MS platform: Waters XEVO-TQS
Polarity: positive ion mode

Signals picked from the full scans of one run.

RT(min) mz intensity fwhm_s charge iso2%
6.61 288.453 1.3e8 10 - -
6.61 288.646 1.3e8 6 - -
6.64 656.658 1.3e8 24 - -
6.64 656.722 1.3e8 24 - -
6.64 656.786 1.3e8 24 - -
6.64 656.850 1.3e8 24 - -
6.64 656.914 1.3e8 24 - -
6.64 656.978 1.3e8 20 - -
6.64 656.594 1.3e8 20 - -
6.64 758.705 1.3e8 167 - -
6.64 656.530 1.3e8 18 - -
6.64 359.334 1.3e8 169 - -
6.64 358.694 1.3e8 171 - -
6.64 358.758 1.3e8 171 - -
6.64 358.886 1.3e8 171 - -
6.64 358.950 1.3e8 171 - -
6.64 359.014 1.3e8 171 - -
6.64 359.078 1.3e8 171 - -
6.64 359.142 1.3e8 171 - -
6.64 359.206 1.3e8 171 - -
6.64 655.314 1.3e8 14 - -
6.68 758.064 1.3e8 173 - -
6.68 758.769 1.3e8 159 - -
6.71 759.153 1.3e8 149 - -
6.71 759.217 1.3e8 147 - -
6.71 759.281 1.3e8 145 - -
6.71 759.089 1.3e8 151 - -
6.71 758.833 1.3e8 155 - -
6.71 758.897 1.3e8 149 - -
6.71 758.961 1.3e8 153 - -
6.71 759.025 1.3e8 151 - -
6.71 569.014 1.3e8 10 - -
6.71 568.310 1.3e8 10 - -
6.71 568.374 1.3e8 10 - -
6.71 568.438 1.3e8 10 - -
6.71 568.502 1.3e8 10 - -
6.71 568.566 1.3e8 10 - -
6.71 568.630 1.3e8 10 - -
6.71 568.694 1.3e8 10 - -
6.71 568.758 1.3e8 10 - -
6.71 568.822 1.3e8 10 - -
6.71 568.886 1.3e8 10 - -
6.71 568.246 1.3e8 16 - -
6.71 567.797 1.3e8 10 - -
6.71 567.862 1.3e8 10 - -
6.71 567.926 1.3e8 10 - -
6.71 567.990 1.3e8 10 - -
6.71 568.054 1.3e8 10 - -
6.71 568.118 1.3e8 10 - -
6.71 568.182 1.3e8 10 - -
6.75 759.345 1.3e8 143 - -
6.75 759.537 1.3e8 141 - -
6.75 758.000 1.3e8 163 - -
6.75 521.381 1.3e8 10 - -
6.75 521.510 1.3e8 10 - -
6.75 521.574 1.3e8 10 - -
6.75 521.638 1.3e8 10 - -
6.75 521.702 1.3e8 10 - -
6.75 521.766 1.3e8 10 - -
6.75 569.142 1.3e8 10 - -
6.75 569.206 1.3e8 8 - -
6.75 569.270 1.3e8 10 - -
6.75 569.334 1.3e8 10 - -
6.75 569.398 1.3e8 10 - -
6.75 569.462 1.3e8 8 - -
6.75 569.078 1.3e8 10 - -
6.75 568.950 1.3e8 10 - -
6.75 567.733 1.3e8 10 - -
6.78 759.409 1.3e8 143 - -
6.78 759.473 1.3e8 141 - -
6.78 759.601 1.3e8 139 - -
6.78 759.665 1.3e8 139 - -
6.78 520.805 1.3e8 12 - -
6.78 520.869 1.3e8 12 - -
6.78 520.933 1.3e8 12 - -
6.78 520.997 1.3e8 10 - -
6.78 521.061 1.3e8 14 - -
6.78 521.125 1.3e8 12 - -
6.78 521.189 1.3e8 10 - -
6.78 521.318 1.3e8 10 - -
6.78 520.741 1.3e8 12 - -
6.78 519.717 1.3e8 12 - -
6.78 519.781 1.3e8 12 - -
6.78 519.909 1.3e8 12 - -
6.78 520.613 1.3e8 12 - -
6.78 520.677 1.3e8 12 - -
6.78 786.297 1.3e8 179 - -
6.78 786.361 1.3e8 177 - -
6.78 786.425 1.3e8 179 - -
6.78 786.489 1.3e8 177 - -
6.78 786.553 1.3e8 177 - -
6.81 757.936 1.3e8 147 - -
6.81 786.617 1.3e8 177 - -
6.81 786.681 1.3e8 177 - -
6.85 759.729 1.3e8 145 - -
6.85 786.104 1.3e8 175 - -
6.85 786.169 1.3e8 177 - -
6.85 786.233 1.3e8 177 - -
6.85 786.745 1.3e8 175 - -
6.85 144.824 1.3e8 163 - -
